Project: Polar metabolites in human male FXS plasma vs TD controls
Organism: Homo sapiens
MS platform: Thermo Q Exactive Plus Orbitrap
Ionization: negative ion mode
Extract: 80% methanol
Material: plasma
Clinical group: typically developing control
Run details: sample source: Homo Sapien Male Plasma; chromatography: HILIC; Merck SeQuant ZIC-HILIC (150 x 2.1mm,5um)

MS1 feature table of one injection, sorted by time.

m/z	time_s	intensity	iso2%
221.012	481	2.2e5	-
139.006	481	2.1e5	-
438.985	481	1.9e5	-
280.979	481	1.7e5	-
212.075	481	1.5e5	-
92.046	481	1.1e5	-
227.115	481	1.1e5	-
86.031	481	1.0e5	-
178.072	481	1.0e5	-
463.094	481	8.2e4	-
227.992	481	8.1e4	-
278.981	481	7.6e4	-
228.081	481	7.1e4	-
283.030	481	6.6e5	2
445.083	481	3.3e5	-
546.173	481	2.2e5	-
282.034	481	1.5e5	-
358.957	481	7.3e4	-
372.151	481	6.8e4	-
73.028	482	5.6e5	-
95.012	482	5.4e5	-
401.076	482	5.0e5	-
359.120	482	4.3e5	-
72.992	482	4.1e5	-
141.018	482	3.8e5	-
383.065	482	3.6e5	-
142.050	482	2.5e5	-
125.017	482	2.5e5	-
349.162	482	2.0e5	-
135.011	482	2.0e5	-
242.052	482	1.9e5	-
182.031	482	1.5e5	-
148.014	482	1.2e5	-
262.084	482	8.5e4	-
238.083	482	8.2e4	-
266.151	482	6.5e4	-
417.188	483	2.0e5	-
236.105	483	7.6e4	-
133.050	484	5.5e5	-
83.012	484	5.2e5	-
